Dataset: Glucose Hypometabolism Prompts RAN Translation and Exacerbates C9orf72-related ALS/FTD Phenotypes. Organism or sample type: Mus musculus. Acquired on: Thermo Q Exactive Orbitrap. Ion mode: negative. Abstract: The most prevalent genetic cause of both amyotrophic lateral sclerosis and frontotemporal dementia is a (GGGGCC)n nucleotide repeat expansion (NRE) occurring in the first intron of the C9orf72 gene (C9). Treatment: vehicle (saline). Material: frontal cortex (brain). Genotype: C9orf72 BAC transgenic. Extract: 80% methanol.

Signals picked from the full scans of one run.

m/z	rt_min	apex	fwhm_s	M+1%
463.049	11.59	6.0e4	14	-
89.002	11.59	4.4e4	30	-
261.059	11.59	4.4e4	12	-
295.031	11.61	1.7e5	7	-
148.033	11.61	1.6e5	24	-
216.013	11.61	1.2e5	24	-
203.067	11.61	1.2e5	10	-
188.046	11.61	1.2e5	7	-
396.082	11.61	1.0e5	8	-
259.056	11.61	9.6e4	12	-
144.030	11.61	7.9e4	37	-
239.017	11.61	7.0e4	11	-
360.015	11.61	7.0e4	6	-
555.154	11.61	7.0e4	6	-
278.088	11.61	5.6e4	11	-
158.046	11.61	5.2e4	22	-
139.007	11.61	4.6e4	20	-
273.986	11.61	4.4e4	7	-
192.033	11.61	4.2e4	11	-
247.048	11.63	1.6e5	18	-
468.128	11.63	9.4e4	17	-
96.009	11.63	8.9e4	24	-
230.022	11.63	7.5e4	10	-
285.072	11.63	6.6e4	8	-
217.083	11.63	5.3e4	8	-
185.056	11.63	4.9e4	10	-
72.993	11.63	4.6e4	15	-
162.041	11.63	4.3e4	10	-
254.078	11.63	3.8e4	7	-
144.066	11.65	3.1e5	12	-
170.046	11.65	3.0e5	12	-
287.064	11.65	1.0e5	11	-
140.054	11.65	8.6e4	7	-
189.053	11.65	7.6e4	8	-
131.091	11.65	5.1e4	21	-
163.040	11.65	3.9e4	19	-
109.029	11.65	3.1e4	22	-
209.009	11.65	2.9e4	8	-
243.062	11.67	2.1e5	12	-
380.083	11.67	1.2e5	11	-
422.050	11.67	1.2e5	7	-
237.988	11.67	8.3e4	15	-
163.025	11.67	7.2e4	18	-
88.988	11.67	6.1e4	18	-
154.087	11.67	5.2e4	37	-
171.139	11.67	5.1e4	17	-
169.087	11.67	5.0e4	17	-
247.093	11.67	4.9e4	7	-
305.995	11.67	4.7e4	20	-
127.897	11.67	3.8e4	17	-
218.030	11.67	3.4e4	13	-
165.030	11.67	3.2e4	8	-
142.016	11.69	2.6e5	12	-
135.971	11.69	1.7e5	41	-
444.031	11.69	1.7e5	10	-
278.034	11.69	1.6e5	23	-
308.098	11.69	1.3e5	16	-
141.009	11.69	1.1e5	12	-
447.095	11.69	8.2e4	11	-
219.978	11.69	7.8e4	10	-
125.035	11.69	7.1e4	22	-
585.050	11.69	5.5e4	6	-
147.946	11.69	5.4e4	19	-
704.087	11.69	4.8e4	7	-
377.119	11.69	4.5e4	6	-
563.068	11.69	4.2e4	6	-
357.103	11.69	4.0e4	12	-
313.004	11.69	3.9e4	13	-
126.056	11.69	3.8e4	22	-
119.025	11.69	3.6e4	32	-
233.041	11.69	3.6e4	11	-
351.099	11.69	3.4e4	11	-
172.025	11.69	3.2e4	7	-
726.070	11.69	2.8e4	5	-
122.033	11.69	2.8e4	28	-
275.125	11.71	2.1e5	11	16
217.989	11.71	1.9e5	13	-
560.079	11.71	1.6e5	12	-
266.088	11.71	1.2e5	13	-
260.088	11.71	8.7e4	11	-
139.003	11.71	7.7e4	42	-
125.900	11.71	7.6e4	10	-
340.997	11.71	6.5e4	10	-
189.040	11.71	4.3e4	25	-
448.112	11.71	4.2e4	15	-
101.061	11.71	3.8e4	15	-
179.035	11.71	3.8e4	15	-
103.003	11.71	3.8e4	17	-
294.993	11.71	3.4e4	16	-
157.006	11.71	3.3e4	16	-
137.986	11.71	3.3e4	15	-
257.175	11.71	3.3e4	18	-
115.051	11.71	2.8e4	13	-
203.056	11.71	2.6e4	5	-
140.006	11.73	1.7e5	13	-
140.016	11.73	1.5e5	11	-
337.077	11.73	1.5e5	9	-
140.019	11.73	7.8e4	7	-
441.067	11.73	5.0e4	9	-
173.082	11.73	4.1e4	17	-
237.124	11.73	3.7e4	26	-
83.025	11.73	3.3e4	29	-
139.999	11.73	3.2e4	6	-
150.002	11.73	3.2e4	13	-
256.991	11.73	2.9e4	19	-
193.014	11.73	2.3e4	10	-
258.038	11.75	2.9e5	11	-
145.050	11.75	2.7e5	19	-
172.958	11.75	1.6e5	37	-
140.056	11.75	1.1e5	11	-
282.076	11.75	9.5e4	10	-
558.132	11.75	7.7e4	10	-
353.072	11.75	7.2e4	9	-
265.019	11.75	6.9e4	11	-
247.039	11.75	6.0e4	11	-
232.979	11.75	5.6e4	25	-
171.102	11.75	5.3e4	15	-
390.981	11.75	4.5e4	10	-
112.015	11.75	3.8e4	18	-
182.045	11.75	3.8e4	9	-
116.983	11.75	3.6e4	15	-
171.077	11.75	3.4e4	19	-
152.996	11.75	3.0e4	19	-
140.071	11.75	2.9e4	8	-
128.074	11.75	2.6e4	15	-
151.026	11.75	2.6e4	11	-
183.041	11.75	2.5e4	13	-
87.045	11.75	2.3e4	15	-
170.997	11.77	1.3e5	18	-
99.045	11.77	1.1e5	12	-
171.066	11.77	8.6e4	15	-
156.066	11.77	7.3e4	25	-
372.970	11.77	3.1e4	11	-
125.043	11.77	2.7e4	12	-
131.046	11.77	2.6e4	24	-
138.031	11.77	2.3e4	12	-
250.144	11.77	2.2e4	13	-
326.988	11.77	2.2e4	6	-
138.056	11.77	2.1e4	12	-
119.069	11.77	2.0e4	7	-
333.059	11.79	2.8e5	7	-
478.089	11.79	2.1e5	9	21
405.043	11.79	1.5e5	7	-
282.998	11.79	1.4e5	7	-
318.059	11.79	1.2e5	7	-
362.049	11.79	1.0e5	9	-
351.069	11.79	7.7e4	5	-
384.965	11.79	7.5e4	6	-
392.013	11.79	6.3e4	9	-
376.065	11.79	6.3e4	6	-
418.076	11.79	6.2e4	6	-
344.971	11.79	5.4e4	6	-
230.973	11.79	4.1e4	6	-
475.026	11.79	3.9e4	7	-
561.082	11.79	3.8e4	7	-
137.003	11.79	3.7e4	21	-
99.020	11.79	3.5e4	29	-
433.086	11.79	3.5e4	5	-
390.080	11.79	3.5e4	5	-
166.051	11.79	3.3e4	28	-
138.980	11.79	3.3e4	6	-
199.170	11.79	2.7e4	15	-
117.075	11.79	2.4e4	7	-
459.031	11.82	3.2e5	7	14
361.017	11.82	2.8e5	6	9
326.961	11.82	2.6e5	6	-
211.001	11.82	2.2e5	12	-
402.986	11.82	2.1e5	5	-
445.051	11.82	1.8e5	6	-
212.962	11.82	1.8e5	6	-
306.989	11.82	1.7e5	9	-
200.056	11.82	1.6e5	12	-
554.113	11.82	1.3e5	6	-
421.039	11.82	1.2e5	7	-
460.992	11.82	1.1e5	6	-
311.014	11.82	8.9e4	6	-
536.095	11.82	8.7e4	10	-
379.028	11.82	7.0e4	6	-
472.062	11.82	5.9e4	6	-
334.007	11.82	5.9e4	9	-
270.968	11.82	5.5e4	7	-
419.023	11.82	5.3e4	6	-
173.056	11.82	5.0e4	18	-
503.057	11.82	4.5e4	7	-
268.983	11.82	3.9e4	6	-
125.047	11.82	3.7e4	21	-
149.024	11.82	3.1e4	9	-
135.050	11.82	2.2e4	9	-
253.009	11.84	1.1e5	7	-
303.048	11.84	5.4e4	5	-
423.007	11.84	4.5e4	5	-
439.049	11.84	4.4e4	5	-
270.931	11.84	4.2e4	6	-
346.031	11.84	4.2e4	6	-
215.993	11.84	3.6e4	21	-
364.052	11.86	7.0e4	6	-
136.040	11.86	6.1e4	21	-
154.051	11.86	4.5e4	18	-
181.014	11.86	4.2e4	11	-
388.010	11.86	3.8e4	7	-
